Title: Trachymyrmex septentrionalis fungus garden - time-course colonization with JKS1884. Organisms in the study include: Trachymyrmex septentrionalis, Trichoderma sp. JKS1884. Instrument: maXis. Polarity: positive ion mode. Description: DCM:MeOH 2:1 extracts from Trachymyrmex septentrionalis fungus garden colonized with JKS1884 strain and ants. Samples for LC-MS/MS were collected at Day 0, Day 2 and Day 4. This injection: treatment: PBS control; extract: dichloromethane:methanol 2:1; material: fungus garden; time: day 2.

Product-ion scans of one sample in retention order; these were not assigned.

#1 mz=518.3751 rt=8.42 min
strong (>30%): 361.1915 417.2535
medium (5-30%): 305.1296 362.1950 473.3160 418.2568
weak (<5%): 474.3195 249.0667 306.1317 363.1999

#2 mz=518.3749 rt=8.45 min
strong (>30%): 361.1918 417.2560
medium (5-30%): 305.1309 362.1963 473.3187 418.2587 249.0654 306.1323
weak (<5%): 363.1974 474.3295

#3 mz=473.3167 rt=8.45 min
strong (>30%): 361.1911 305.1302 249.0672
medium (5-30%): 362.1960 417.2516 306.1330 250.0701
weak (<5%): 473.3120 106.0498 471.3648

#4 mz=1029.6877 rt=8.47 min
strong (>30%): 1029.6904 941.5974 259.1693 781.4877 1027.6760 942.5975 939.5810
medium (5-30%): 851.5594 869.5744 335.2164

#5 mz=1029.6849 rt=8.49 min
strong (>30%): 1029.6846 869.5898 1027.6697 717.4606 941.5999 629.3721 942.6008 741.4478 939.5831 729.4528

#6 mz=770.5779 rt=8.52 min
strong (>30%): 184.0728 138.0916
medium (5-30%): 290.2457 273.2190 308.2550 420.3426 300.2896 438.3545 282.2770 291.2346

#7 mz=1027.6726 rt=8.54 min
strong (>30%): 1027.6804 939.5861 941.5833 753.4563 627.3922 536.6094 717.4520 589.3414 571.3613 207.0986

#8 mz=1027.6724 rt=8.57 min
strong (>30%): 1027.6705 941.6022 939.5833 942.5946 181.0488 293.2151 277.2144 715.4418 335.2165 261.2191

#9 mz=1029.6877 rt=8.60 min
strong (>30%): 941.5982 1029.6879 942.5990 853.5066
medium (5-30%): 923.5858 755.4748 835.5020 943.6026 907.5894 854.5134

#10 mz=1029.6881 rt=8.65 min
strong (>30%): 941.6002 1029.6882 942.6006 629.3686 781.4872 853.5090
medium (5-30%): 795.5046 757.4850 943.6045 669.3971

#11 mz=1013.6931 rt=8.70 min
strong (>30%): 925.6059 1013.6948 926.6075
medium (5-30%): 837.5159 853.5812 927.6103 907.5917 781.4904 741.4910 908.5937

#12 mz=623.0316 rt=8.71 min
strong (>30%): 540.0054 623.0321 477.9891 558.0173
medium (5-30%): 475.9931 393.9696 455.9870 413.9758 415.9718 541.0071

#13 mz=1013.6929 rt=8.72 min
strong (>30%): 1013.6895 925.6017 926.6074
medium (5-30%): 741.4923 853.5782 781.4844 701.4626 907.5918 629.3638 669.3934

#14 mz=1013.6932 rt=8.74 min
strong (>30%): 1013.6908 925.5972 926.6058 885.5707 923.5834 1011.6826 701.4617
medium (5-30%): 797.4887 853.5822 739.4764

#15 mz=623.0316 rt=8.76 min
strong (>30%): 540.0053 623.0326 477.9885
medium (5-30%): 558.0176 393.9698 475.9938 455.9854 415.9727 331.9537 541.0084

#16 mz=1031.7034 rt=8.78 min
strong (>30%): 1031.7026 943.6160 944.6170
medium (5-30%): 629.3618 813.4725 945.6301 1029.6963 729.4535 335.2189 181.0483

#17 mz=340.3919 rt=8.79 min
strong (>30%): 340.3918 338.3404
weak (<5%): 102.0961 116.1089 322.3476 144.1315 142.1220 128.1110 270.2769 213.1598

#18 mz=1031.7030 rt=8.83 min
strong (>30%): 1031.7045 943.6150 944.6161
medium (5-30%): 741.4542 813.4844 783.5048 901.5690 629.3658 755.4672 871.5947

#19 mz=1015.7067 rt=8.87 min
strong (>30%): 1015.7076 927.6108 1013.7004 928.6244 925.5978 335.2155
medium (5-30%): 433.2523 613.3698 629.3665 717.4541

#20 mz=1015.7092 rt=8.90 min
strong (>30%): 1015.7081 927.6202 928.6283 855.6095
medium (5-30%): 1013.6943 797.4937 885.5695 335.2173 886.5777 925.6034

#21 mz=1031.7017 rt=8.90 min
strong (>30%): 1031.7036 1029.6841 741.4531 629.3646 941.5987 335.2155 903.5804 613.3598 557.3366 617.3698

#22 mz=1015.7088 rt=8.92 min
strong (>30%): 1015.7104 927.6226
medium (5-30%): 1013.7004 925.6077 629.3712 885.5812 701.4598 886.5659 781.4816 867.5670

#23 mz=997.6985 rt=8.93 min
strong (>30%): 909.6082 997.6989 335.2169 910.6221
medium (5-30%): 757.4988 821.5145 667.4614 685.4684 277.2168 758.4927

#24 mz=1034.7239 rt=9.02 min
strong (>30%): 1034.7233 903.5789 770.4919 904.5880 589.3345 873.6135 743.4713 1030.6898 587.3596 769.4774

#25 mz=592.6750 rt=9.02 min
strong (>30%): 592.6735
medium (5-30%): 590.6669
weak (<5%): 356.3834 423.2712 109.1021 149.1362 363.1691 383.2476 193.1242 284.3091

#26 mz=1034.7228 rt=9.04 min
strong (>30%): 1034.7201 903.5852 743.4738 589.3373 873.6182
medium (5-30%): 207.0988 613.3389 904.5889 601.3295 770.4984

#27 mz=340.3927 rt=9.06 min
strong (>30%): 340.3925
medium (5-30%): 338.3408
weak (<5%): 320.3293 95.0898 282.3165 100.0790 296.3350 270.2783 96.0856 242.2489

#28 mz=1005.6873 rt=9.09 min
strong (>30%): 1005.6869 812.5742 918.6112
medium (5-30%): 846.5723 845.5778 917.6031 179.1434 755.5198 971.6797 811.5665

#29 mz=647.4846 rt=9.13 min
strong (>30%): 559.3988 560.3986
medium (5-30%): 277.2133 407.2760 211.0608 507.3626 589.4791 629.4857 561.4047 100.1145

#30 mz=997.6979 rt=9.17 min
strong (>30%): 781.4848 909.6111 997.6971 910.6151 669.4027 782.4888 821.5186 629.3683 763.4723 891.5967

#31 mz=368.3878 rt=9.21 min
strong (>30%): 368.3864
medium (5-30%): 312.3247 130.1606 256.2629 366.3722
weak (<5%): 313.3275 131.1626 257.2578 95.0899 284.3306

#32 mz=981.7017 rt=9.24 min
strong (>30%): 893.6106 894.6229 981.6994 805.5227
medium (5-30%): 780.5864 741.4901 876.6097 875.5970 335.2141 669.4771

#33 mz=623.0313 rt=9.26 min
strong (>30%): 540.0052 623.0320 477.9892 558.0157
medium (5-30%): 475.9938 393.9694 455.9877 413.9752 415.9726 331.9541

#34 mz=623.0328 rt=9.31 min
strong (>30%): 540.0051 623.0326 477.9899 558.0187
medium (5-30%): 393.9693 475.9919 455.9850 413.9763 415.9721 331.9531

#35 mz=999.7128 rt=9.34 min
strong (>30%): 911.6211 912.6280 823.5295 335.2180 999.7222 893.6117
medium (5-30%): 894.6224 824.5502 739.4874 669.3914

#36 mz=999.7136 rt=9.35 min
strong (>30%): 911.6251 999.7162 912.6271 823.5320 505.2796 335.2206
medium (5-30%): 445.2573 893.6163 781.4784 739.4790

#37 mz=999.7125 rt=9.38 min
strong (>30%): 911.6212 629.3658 999.7138 781.4868 669.3947 763.4642 782.4873 912.6426 757.4884 557.3473

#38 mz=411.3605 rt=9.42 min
strong (>30%): 121.0670
medium (5-30%): 147.0821 394.4395 161.0978 352.3956 122.0707 135.0816 173.0950 175.1122 109.1064

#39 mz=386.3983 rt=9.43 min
strong (>30%): 300.3249 284.3317 282.3166
medium (5-30%): 285.3331 301.3287 368.3905 369.3946 283.3232 338.3798
weak (<5%): 284.2935

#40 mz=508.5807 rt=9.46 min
strong (>30%): 508.5801
medium (5-30%): 356.3888
weak (<5%): 284.3295 256.3003 338.3713 193.1246 506.5547 95.0870 282.2749 254.2444

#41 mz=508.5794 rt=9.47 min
strong (>30%): 508.5797
medium (5-30%): 356.3872 256.3012
weak (<5%): 284.3294 357.3931 506.5591 175.0134 97.1060 290.2451 338.3925

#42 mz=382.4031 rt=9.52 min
strong (>30%): 382.4009 340.3569
medium (5-30%): 340.3923 380.3938 214.2146 109.0908 380.4231 135.1217 197.1129 252.2768

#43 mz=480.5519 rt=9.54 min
strong (>30%): 480.5489 328.3570
medium (5-30%): 329.3625 356.3910
weak (<5%): 478.5284 111.0839 138.0674 123.0953 284.3306 121.0991

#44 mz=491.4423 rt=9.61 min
strong (>30%): 491.4405
medium (5-30%): 489.4295 298.8758
weak (<5%): 270.3205 223.1460 247.1852 167.1375

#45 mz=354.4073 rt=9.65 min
strong (>30%): 354.4078
weak (<5%): 336.3594 230.1482 112.1148 141.0223 295.1768

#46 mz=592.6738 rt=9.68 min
strong (>30%): 592.6738
medium (5-30%): 310.3106 356.3880 590.6570
weak (<5%): 327.3303 272.2853 338.3780 340.3864 311.3080 109.0985

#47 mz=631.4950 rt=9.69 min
strong (>30%): 474.3114 530.3757
medium (5-30%): 475.3138 586.4354 418.2506 531.3788 587.4416 419.2566
weak (<5%): 476.3227 362.1885

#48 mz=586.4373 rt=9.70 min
strong (>30%): 474.3119 418.2498 530.3774 475.3177
medium (5-30%): 531.3818 362.1866 419.2580 586.4358 476.3284 306.1241

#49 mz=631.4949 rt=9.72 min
strong (>30%): 474.3110 475.3134 530.3773 531.3840 586.4353
medium (5-30%): 418.2516 587.4443 476.3158 530.3264 588.4471

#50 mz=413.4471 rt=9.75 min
strong (>30%): 368.3870 394.4375 395.4436
medium (5-30%): 369.3898 370.3955 353.3976 352.3863 266.2664 371.3921
weak (<5%): 111.1205

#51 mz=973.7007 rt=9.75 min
strong (>30%): 885.6084 973.6967 886.6146 813.5877 726.5085
medium (5-30%): 725.4913 713.5004 739.5079 811.6021 852.6051

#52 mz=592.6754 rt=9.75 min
strong (>30%): 592.6738
medium (5-30%): 356.3842 310.3061
weak (<5%): 590.6597 357.4012 284.3336 368.3811 243.2035 340.3959 121.0959

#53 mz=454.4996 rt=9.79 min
strong (>30%): 300.3253
medium (5-30%): 452.5168 301.3337 282.3257
weak (<5%): 187.0436 454.5049 95.0915 338.3919 339.3800 132.1378

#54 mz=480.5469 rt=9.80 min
strong (>30%): 480.5474
medium (5-30%): 328.3559 256.2935 310.3495 356.3810
weak (<5%): 170.1892 376.3880 274.2487 328.0996

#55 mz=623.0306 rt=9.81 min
strong (>30%): 540.0051 623.0316 477.9871
medium (5-30%): 558.0144 475.9908 393.9682 455.9855 415.9711 541.0060 413.9739

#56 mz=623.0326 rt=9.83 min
strong (>30%): 540.0062 623.0328 477.9877 558.0142 393.9680
medium (5-30%): 475.9919 413.9721 455.9843 415.9668 541.0042

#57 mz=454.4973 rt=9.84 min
strong (>30%): 300.3246
medium (5-30%): 452.5175 301.3296 95.0932 186.2304
weak (<5%): 282.3084 285.3318 228.2588 200.2404 197.1734

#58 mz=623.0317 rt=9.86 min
strong (>30%): 540.0039 623.0314 477.9853
medium (5-30%): 558.0157 455.9923 393.9677 475.9911 541.0098 415.9718 331.9505

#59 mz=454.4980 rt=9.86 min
strong (>30%): 300.3236 452.5169 301.3293
medium (5-30%): 282.3121 284.3304 97.1052 108.0585 111.1175 184.1725 400.4347

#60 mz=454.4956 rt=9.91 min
strong (>30%): 300.3238
medium (5-30%): 452.5142 301.3261
weak (<5%): 434.3772 368.3827 97.1048 245.1513 283.3148 284.3257 430.9549
